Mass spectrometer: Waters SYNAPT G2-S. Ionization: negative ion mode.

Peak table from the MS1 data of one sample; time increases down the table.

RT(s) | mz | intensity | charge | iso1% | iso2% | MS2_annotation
221 | 207.063 | 4.3e3 | - | - | - |
221 | 265.103 | 2.7e3 | - | - | - |
221 | 387.197 | 2.6e3 | - | - | - |
221 | 333.061 | 2.6e3 | - | - | - |
225 | 193.050 | 1.2e4 | - | - | - |
225 | 367.098 | 9.3e3 | - | - | - |
225 | 447.217 | 3.7e3 | - | - | - |
225 | 495.216 | 2.9e3 | - | - | - |
225 | 253.105 | 1.7e3 | - | - | - |
230 | 459.143 | 3.2e4 | 1 | 22 | - |
230 | 325.089 | 1.3e4 | - | - | - |
230 | 481.124 | 1.3e4 | 1 | 21 | - |
230 | 385.163 | 1.2e4 | 1 | 18 | - |
230 | 403.116 | 3.9e3 | - | - | - |
230 | 393.075 | 3.7e3 | - | - | - |
230 | 283.115 | 3.4e3 | - | - | - |
230 | 473.121 | 2.7e3 | 1 | 21 | 31 |
230 | 549.109 | 2.0e3 | - | - | - |
233 | 295.025 | 1.1e5 | - | - | - |
233 | 199.006 | 2.1e4 | - | - | - |
233 | 229.016 | 1.4e4 | - | - | - |
233 | 169.065 | 6.2e3 | - | - | - |
233 | 215.070 | 6.0e3 | - | - | - |
233 | 453.133 | 5.9e3 | 1 | 25 | - |
233 | 171.080 | 2.6e3 | - | - | - |
233 | 149.060 | 2.0e3 | - | - | - |
233 | 289.163 | 1.9e3 | - | - | - |
237 | 425.138 | 1.3e4 | - | - | - |
237 | 363.161 | 3.5e3 | - | - | - |
237 | 457.127 | 2.7e3 | - | - | - |
237 | 359.130 | 2.4e3 | - | - | - |
237 | 479.109 | 1.9e3 | - | - | - |
237 | 201.021 | 1.8e3 | - | - | - |
241 | 217.016 | 7.6e4 | 1 | 8 | 4 | C8H9O5S-
241 | 273.041 | 9.9e3 | - | - | - |
241 | 391.098 | 8.4e3 | - | - | - |
241 | 137.060 | 7.2e3 | - | - | - |
241 | 193.034 | 6.6e3 | 1 | 6 | - |
241 | 413.079 | 4.9e3 | - | - | - |
241 | 397.108 | 2.9e3 | - | - | - |
241 | 421.107 | 1.7e3 | - | - | - |
245 | 383.165 | 2.8e3 | - | - | - |
245 | 341.030 | 2.8e3 | - | - | - |
245 | 287.147 | 1.7e3 | - | - | - |
250 | 297.041 | 2.5e3 | - | - | - |
250 | 242.995 | 2.4e3 | - | - | - |
250 | 375.160 | 1.9e3 | - | - | - |
253 | 187.097 | 5.3e4 | - | - | - | C9H15O4-
253 | 209.078 | 3.1e4 | - | - | - |
253 | 525.225 | 7.2e3 | - | - | - |
253 | 343.135 | 5.8e3 | - | - | - |
253 | 355.045 | 5.2e3 | - | - | - |
253 | 277.064 | 4.2e3 | - | - | - |
253 | 257.100 | 2.2e3 | - | - | - |
253 | 447.180 | 2.2e3 | - | - | - |
253 | 241.106 | 2.0e3 | - | - | - |
253 | 399.123 | 1.6e3 | 1 | 32 | - |
258 | 485.158 | 1.8e4 | - | - | - |
258 | 507.139 | 4.7e3 | - | - | - |
258 | 427.191 | 4.0e3 | - | - | - |
258 | 259.026 | 3.8e3 | - | - | - |
258 | 449.195 | 2.9e3 | - | - | - |
258 | 433.201 | 1.6e3 | - | - | - |
261 | 497.230 | 2.1e4 | - | - | - |
261 | 565.214 | 5.6e3 | - | - | - |
261 | 396.106 | 4.4e3 | 1 | 39 | - |
261 | 373.145 | 4.1e3 | - | - | - |
261 | 283.025 | 2.9e3 | - | - | - |
261 | 481.237 | 1.7e3 | - | - | - |
265 | 219.063 | 2.0e3 | - | - | - |
265 | 453.131 | 1.6e3 | - | - | - |
270 | 269.148 | 8.5e5 | 1 | 11 | 1 | C13H21N2O4-
270 | 495.215 | 1.2e5 | 1 | 23 | - |
270 | 337.134 | 4.0e4 | 1 | 14 | 3 |
270 | 251.138 | 1.5e4 | - | - | - |
270 | 145.061 | 1.3e4 | - | - | - |
270 | 361.146 | 8.7e3 | 1 | 21 | - |
270 | 405.119 | 4.0e3 | - | - | - |
270 | 375.161 | 2.5e3 | - | - | - |
270 | 473.104 | 2.1e3 | - | - | - |
270 | 455.183 | 2.0e3 | - | - | - |
270 | 389.139 | 1.6e3 | - | - | - |
273 | 345.151 | 2.9e5 | 1 | 14 | - |
273 | 405.170 | 8.0e4 | 1 | 19 | - |
273 | 413.136 | 2.2e4 | 1 | 20 | - |
273 | 541.255 | 2.0e4 | 1 | 28 | - |
273 | 427.152 | 1.4e4 | - | - | - |
273 | 333.203 | 5.5e3 | - | - | - |
273 | 481.122 | 3.4e3 | - | - | - |
273 | 549.107 | 1.6e3 | - | - | - |
278 | 327.105 | 8.1e3 | - | - | - |
278 | 385.182 | 3.3e3 | - | - | - |
278 | 445.201 | 2.8e3 | - | - | - |
278 | 395.091 | 2.4e3 | - | - | - |
278 | 267.120 | 2.0e3 | - | - | - |
278 | 449.102 | 1.6e3 | - | - | - |
281 | 201.022 | 5.3e3 | - | - | - |
281 | 383.148 | 4.6e3 | - | - | - |
281 | 385.144 | 3.5e3 | - | - | - |
281 | 361.182 | 2.4e3 | - | - | - |
281 | 363.162 | 2.3e3 | - | - | - |
281 | 495.139 | 2.2e3 | - | - | - |
281 | 185.118 | 1.9e3 | - | - | - |
286 | 319.188 | 1.4e5 | 1 | 17 | - |
286 | 577.216 | 6.6e3 | - | - | - |
286 | 217.016 | 6.3e3 | - | - | - | C8H9O5S-
286 | 399.179 | 4.6e3 | - | - | - |
286 | 349.198 | 2.9e3 | - | - | - |
286 | 201.112 | 2.6e3 | - | - | - |
286 | 357.114 | 1.9e3 | - | - | - |
290 | 345.152 | 4.9e4 | 1 | 15 | - |
290 | 509.231 | 2.6e4 | 1 | 24 | - |
290 | 413.137 | 7.9e3 | - | - | - |
290 | 429.190 | 4.6e3 | - | - | - |
290 | 411.067 | 4.2e3 | - | - | - |
290 | 199.097 | 2.6e3 | - | - | - |
293 | 389.086 | 2.2e4 | - | - | - |
293 | 329.067 | 2.8e3 | - | - | - |
298 | 383.167 | 3.7e3 | - | - | - |
301 | 513.225 | 6.3e3 | 1 | 24 | - |
301 | 174.955 | 4.7e3 | - | - | - |
301 | 185.117 | 3.5e3 | - | - | - |
301 | 385.181 | 2.8e3 | 1 | 16 | - |
301 | 130.966 | 1.7e3 | - | - | - |
301 | 399.125 | 1.7e3 | - | - | - |
306 | 425.175 | 1.4e4 | - | - | - |
306 | 243.122 | 1.1e4 | 1 | 14 | - |
306 | 265.103 | 5.7e3 | - | - | - |
306 | 229.016 | 4.2e3 | - | - | - |
306 | 433.201 | 3.1e3 | 1 | 25 | - |
306 | 239.901 | 2.2e3 | 1 | 22 | - |
309 | 361.146 | 4.3e3 | - | - | - |
309 | 273.168 | 3.8e3 | - | - | - |
314 | 155.107 | 1.9e3 | - | - | - |
318 | 448.155 | 8.7e3 | - | - | - |
318 | 413.158 | 8.1e3 | - | - | - |
321 | 509.231 | 1.2e4 | - | - | - |
321 | 145.930 | 2.8e3 | - | - | - |
321 | 485.159 | 2.1e3 | - | - | - |
321 | 235.924 | 1.7e3 | - | - | - |
326 | 405.171 | 4.4e3 | 1 | 17 | - |
326 | 273.168 | 2.9e3 | - | - | - |
326 | 567.161 | 2.1e3 | - | - | - |
326 | 248.958 | 1.8e3 | - | - | - |
329 | 199.097 | 8.3e3 | 1 | 10 | - |
329 | 221.078 | 5.2e3 | - | - | - |
334 | 473.137 | 8.8e3 | 1 | 28 | - |
334 | 451.116 | 2.6e3 | 1 | 19 | - |
334 | 541.256 | 2.3e3 | - | - | - |
334 | 185.117 | 1.8e3 | - | - | - |
337 | 439.154 | 1.5e5 | 1 | 18 | - |
337 | 461.135 | 3.5e4 | - | - | - |
337 | 529.121 | 5.0e3 | - | - | - |
337 | 239.000 | 1.8e3 | - | - | - |
342 | 413.157 | 1.8e4 | - | - | - |
342 | 243.031 | 6.7e3 | - | - | - |
342 | 377.176 | 3.8e3 | - | - | - |
342 | 155.107 | 2.7e3 | - | - | - |
342 | 369.114 | 2.5e3 | - | - | - |
346 | 347.166 | 7.9e3 | - | - | - |
346 | 383.165 | 3.2e3 | - | - | - |
346 | 353.083 | 2.5e3 | - | - | - |
346 | 401.140 | 2.1e3 | 1 | 24 | - |
349 | 269.148 | 9.0e3 | - | - | - | C13H21N2O4-
349 | 385.144 | 3.2e3 | 1 | 22 | - |
349 | 679.243 | 3.1e3 | - | - | - |
349 | 145.061 | 1.7e3 | - | - | - |
354 | 198.112 | 5.6e4 | - | - | - |
354 | 243.122 | 5.5e3 | - | - | - |
354 | 265.104 | 2.7e3 | - | - | - |
354 | 409.142 | 1.8e3 | - | - | - |
357 | 495.215 | 1.2e5 | - | - | - |
357 | 517.196 | 2.6e4 | - | - | - |
357 | 477.226 | 7.0e3 | - | - | - |
357 | 345.151 | 2.9e3 | - | - | - |
357 | 461.196 | 1.8e3 | - | - | - |
362 | 541.256 | 1.7e5 | 1 | 26 | 6 |
362 | 445.201 | 4.4e4 | 1 | 23 | - |
362 | 317.120 | 2.2e4 | - | - | - |
362 | 609.241 | 1.4e4 | 1 | 35 | 11 |
362 | 361.145 | 8.5e3 | - | - | - |
362 | 513.186 | 6.7e3 | - | - | - |
362 | 281.100 | 3.8e3 | - | - | - |
362 | 449.136 | 3.3e3 | - | - | - |
362 | 677.226 | 3.1e3 | - | - | - |
362 | 141.092 | 2.0e3 | - | - | - |
362 | 429.130 | 2.0e3 | - | - | - |
362 | 363.197 | 1.9e3 | - | - | - |
362 | 641.176 | 1.6e3 | - | - | - |
366 | 503.183 | 1.9e5 | - | - | - |
366 | 453.169 | 6.9e4 | - | - | - |
366 | 439.154 | 3.0e4 | 1 | 22 | 7 |
366 | 201.112 | 2.2e4 | - | - | - |
366 | 411.196 | 1.8e4 | 1 | 27 | - |
366 | 407.186 | 1.5e4 | 1 | 23 | - |
366 | 475.151 | 1.3e4 | 1 | 25 | - |
366 | 429.188 | 6.3e3 | - | - | - |
366 | 507.139 | 4.7e3 | - | - | - |
366 | 639.156 | 4.4e3 | - | - | - |
366 | 461.136 | 2.7e3 | - | - | - |
366 | 548.297 | 2.6e3 | 1 | 23 | - |
366 | 479.182 | 2.4e3 | - | - | - |
366 | 499.207 | 2.3e3 | - | - | - |
366 | 425.138 | 2.1e3 | - | - | - |
371 | 383.148 | 3.2e4 | - | - | - |
371 | 497.231 | 2.1e4 | - | - | - |
371 | 431.185 | 1.5e4 | 1 | 22 | - |
371 | 537.224 | 9.1e3 | 1 | 29 | - |
371 | 223.094 | 6.8e3 | - | - | - |
371 | 377.177 | 4.3e3 | 1 | 17 | - |
371 | 389.212 | 3.9e3 | - | - | - |
371 | 387.197 | 3.0e3 | - | - | - |
371 | 185.117 | 2.8e3 | - | - | - |
371 | 403.155 | 2.7e3 | - | - | - |
371 | 381.133 | 2.7e3 | - | - | - |
371 | 505.198 | 2.6e3 | - | - | - |
371 | 455.147 | 2.5e3 | - | - | - |
371 | 179.106 | 2.3e3 | - | - | - |
371 | 183.102 | 2.3e3 | - | - | - |
374 | 462.170 | 1.6e4 | - | - | - |
374 | 389.176 | 1.6e4 | - | - | - |
374 | 385.163 | 1.4e4 | - | - | - |
374 | 411.159 | 8.4e3 | - | - | - |
374 | 447.216 | 4.6e3 | - | - | - |
374 | 253.142 | 2.8e3 | - | - | - |
374 | 233.078 | 2.7e3 | - | - | - |
374 | 267.121 | 2.4e3 | - | - | - |
374 | 273.168 | 2.2e3 | - | - | - |
374 | 231.031 | 1.9e3 | - | - | - |
374 | 359.130 | 1.6e3 | - | - | - |
378 | 433.201 | 1.8e5 | - | - | - |
378 | 525.261 | 1.4e5 | 1 | 24 | - |
378 | 213.112 | 8.3e4 | - | - | - |
378 | 455.182 | 2.8e4 | - | - | - |
378 | 235.093 | 2.2e4 | - | - | - |
378 | 593.247 | 1.2e4 | - | - | - |
378 | 445.184 | 5.5e3 | - | - | - |
378 | 425.175 | 3.8e3 | 1 | 34 | - |
378 | 246.072 | 2.0e3 | - | - | - |
378 | 475.209 | 1.7e3 | - | - | - |
382 | 539.240 | 3.0e5 | 1 | 25 | - |
382 | 387.161 | 2.7e4 | 1 | 19 | - |
382 | 483.252 | 1.9e4 | - | - | - |
382 | 509.230 | 1.4e4 | 1 | 34 | - |
382 | 523.246 | 1.3e4 | 1 | 33 | - |
382 | 511.246 | 1.3e4 | 1 | 25 | - |
382 | 583.302 | 5.4e3 | - | - | - |
382 | 333.204 | 3.9e3 | - | - | - |
382 | 577.215 | 3.5e3 | 1 | 23 | - |
382 | 155.107 | 2.9e3 | - | - | - |
382 | 551.235 | 2.5e3 | 1 | 34 | - |
382 | 579.231 | 2.0e3 | - | - | - |
382 | 503.241 | 1.6e3 | - | - | - |
386 | 481.237 | 5.2e5 | 1 | 22 | - |
386 | 464.295 | 2.2e5 | - | - | - |
386 | 549.222 | 3.6e4 | - | - | - |
386 | 453.169 | 1.9e4 | 1 | 28 | - |
386 | 272.126 | 1.3e4 | - | - | - |
386 | 165.092 | 8.9e3 | - | - | - |
386 | 533.284 | 4.3e3 | - | - | - |
386 | 257.137 | 3.3e3 | - | - | - |
386 | 367.100 | 2.2e3 | - | - | - |
386 | 610.348 | 2.1e3 | - | - | - |
386 | 377.213 | 1.8e3 | - | - | - |
386 | 169.122 | 1.8e3 | - | - | - |
386 | 467.148 | 1.8e3 | - | - | - |
386 | 469.163 | 1.8e3 | - | - | - |
386 | 409.181 | 1.7e3 | - | - | - |
386 | 403.191 | 1.7e3 | - | - | - |
386 | 359.166 | 1.7e3 | - | - | - |
391 | 373.144 | 7.0e3 | - | - | - |
391 | 407.274 | 6.4e3 | - | - | - |
391 | 477.205 | 5.5e3 | - | - | - |
391 | 474.169 | 3.8e3 | - | - | - |
391 | 347.182 | 3.3e3 | - | - | - |
391 | 415.155 | 3.2e3 | - | - | - |
391 | 417.171 | 2.6e3 | - | - | - |
391 | 524.212 | 2.5e3 | - | - | - |
391 | 424.137 | 2.2e3 | - | - | - |
391 | 247.093 | 2.0e3 | - | - | - |
391 | 463.247 | 1.7e3 | - | - | - |
394 | 479.221 | 2.2e5 | 1 | 23 | - |
394 | 405.113 | 9.6e4 | - | - | - |
394 | 525.261 | 5.7e4 | 1 | 27 | - |
394 | 329.157 | 5.5e4 | - | - | - |
394 | 389.176 | 4.9e4 | 1 | 19 | - |
394 | 175.024 | 2.7e4 | 1 | 7 | - |
394 | 113.024 | 1.6e4 | 1 | 7 | - |
394 | 547.206 | 1.5e4 | - | - | - |
394 | 527.204 | 1.5e4 | - | - | - |
394 | 411.196 | 9.3e3 | - | - | - |
394 | 505.256 | 8.2e3 | 1 | 26 | - |
394 | 443.185 | 5.5e3 | - | - | - |
394 | 397.143 | 4.9e3 | - | - | - |
394 | 411.158 | 4.7e3 | - | - | - |
394 | 429.170 | 4.7e3 | - | - | - |
394 | 413.175 | 4.4e3 | 1 | 27 | - |
394 | 331.136 | 3.7e3 | - | - | - |
394 | 427.154 | 2.8e3 | - | - | - |
394 | 549.184 | 2.5e3 | - | - | - |
399 | 352.081 | 7.6e4 | - | - | - |
399 | 467.184 | 4.2e4 | - | - | - |
399 | 341.120 | 1.6e4 | - | - | - |
399 | 463.225 | 1.5e4 | - | - | - |
399 | 507.214 | 1.1e4 | 1 | 26 | - |
399 | 643.357 | 7.2e3 | - | - | - |
399 | 409.105 | 7.0e3 | - | - | - |
399 | 437.173 | 5.7e3 | - | - | - |
399 | 553.290 | 4.5e3 | - | - | - |
399 | 430.209 | 2.8e3 | 1 | 20 | - |
399 | 483.179 | 2.8e3 | - | - | - |
399 | 419.185 | 2.3e3 | - | - | - |
399 | 531.210 | 1.8e3 | - | - | - |
399 | 275.089 | 1.8e3 | - | - | - |
403 | 427.190 | 3.5e4 | 1 | 20 | - |
403 | 415.191 | 2.4e4 | 1 | 21 | - |
403 | 526.238 | 1.4e4 | 1 | 36 | - |
403 | 215.127 | 6.8e3 | - | - | - |
403 | 227.127 | 6.6e3 | - | - | - |
403 | 529.256 | 6.4e3 | - | - | - |
403 | 532.303 | 6.0e3 | - | - | - |
403 | 441.169 | 5.8e3 | - | - | - |
403 | 527.276 | 5.7e3 | - | - | - |
403 | 319.136 | 5.6e3 | - | - | - |
403 | 495.176 | 5.1e3 | - | - | - |
403 | 462.278 | 3.3e3 | - | - | - |
403 | 237.110 | 2.1e3 | - | - | - |
403 | 391.228 | 1.7e3 | - | - | - |
403 | 465.169 | 1.7e3 | - | - | - |
403 | 277.105 | 1.6e3 | - | - | - |
406 | 481.199 | 3.9e4 | - | - | - |
406 | 435.216 | 2.9e4 | - | - | - |
406 | 343.135 | 2.4e4 | 1 | 18 | - |
406 | 225.111 | 1.0e4 | - | - | - |
406 | 592.337 | 9.6e3 | - | - | - |
406 | 411.121 | 8.7e3 | - | - | - |
406 | 193.034 | 8.4e3 | - | - | - |
406 | 503.182 | 7.4e3 | - | - | - |
406 | 271.152 | 6.8e3 | - | - | - |
406 | 413.212 | 6.6e3 | - | - | - |
406 | 457.199 | 5.5e3 | - | - | - |
406 | 497.229 | 4.3e3 | - | - | - |
406 | 167.107 | 4.3e3 | - | - | - |
406 | 349.197 | 2.5e3 | 1 | 23 | - |
406 | 497.267 | 2.1e3 | - | - | - |
406 | 441.133 | 1.8e3 | - | - | - |
406 | 405.206 | 1.8e3 | - | - | - |
411 | 407.274 | 1.6e5 | - | - | - |
411 | 565.292 | 3.6e4 | 1 | 31 | - |
411 | 509.267 | 1.8e4 | - | - | - |
411 | 429.206 | 1.3e4 | - | - | - |
411 | 459.215 | 3.6e3 | 1 | 22 | - |
411 | 333.151 | 2.2e3 | - | - | - |
411 | 311.165 | 2.1e3 | 1 | 20 | - |
411 | 507.252 | 2.0e3 | - | - | - |
411 | 497.194 | 1.9e3 | - | - | - |
411 | 488.185 | 1.7e3 | - | - | - |
415 | 567.307 | 5.2e4 | 1 | 30 | - |
415 | 495.215 | 3.2e4 | 1 | 25 | - |
415 | 511.209 | 3.0e4 | - | - | - |
415 | 467.257 | 2.0e4 | - | - | - |
415 | 463.226 | 1.8e4 | - | - | - |
415 | 367.135 | 1.6e4 | 1 | 20 | - |
415 | 429.170 | 1.3e4 | 1 | 25 | - |
415 | 613.347 | 1.0e4 | - | - | - |
415 | 446.284 | 7.9e3 | - | - | - |
415 | 469.219 | 7.5e3 | 1 | 35 | - |
415 | 589.288 | 6.9e3 | 1 | 36 | - |
415 | 377.177 | 5.0e3 | - | - | - |
415 | 213.148 | 4.8e3 | - | - | - |
415 | 298.142 | 4.6e3 | - | - | - |
415 | 439.189 | 3.9e3 | - | - | - |
415 | 535.243 | 2.6e3 | - | - | - |
415 | 493.235 | 2.5e3 | - | - | - |
415 | 584.304 | 2.3e3 | - | - | - |
415 | 397.180 | 1.8e3 | - | - | - |
420 | 511.282 | 3.7e4 | 1 | 27 | - |
420 | 367.154 | 2.7e4 | - | - | - |
420 | 229.143 | 1.2e4 | - | - | - |
420 | 280.619 | 6.8e3 | 2 | 32 | - |
420 | 251.126 | 4.6e3 | - | - | - |
420 | 624.328 | 4.1e3 | - | - | - |
420 | 539.276 | 3.0e3 | - | - | - |
420 | 464.293 | 3.0e3 | - | - | - |
420 | 531.211 | 2.6e3 | - | - | - |
420 | 431.222 | 2.1e3 | - | - | - |
423 | 391.192 | 1.6e5 | 1 | 17 | - |
423 | 528.254 | 7.4e4 | 1 | 28 | - |
423 | 345.151 | 3.8e4 | - | - | - |
423 | 509.231 | 3.1e4 | - | - | - |
423 | 417.207 | 1.9e4 | 1 | 16 | - |
423 | 627.362 | 1.3e4 | 1 | 41 | - |
423 | 550.235 | 1.3e4 | 1 | 33 | - |
423 | 461.231 | 1.2e4 | 1 | 25 | - |
423 | 413.136 | 1.1e4 | - | - | - |
423 | 487.246 | 5.3e3 | 1 | 26 | - |
423 | 169.122 | 5.0e3 | - | - | - |
423 | 287.609 | 3.2e3 | 2 | 29 | - |
423 | 483.213 | 2.1e3 | - | - | - |
428 | 465.242 | 4.6e5 | 1 | 23 | - |
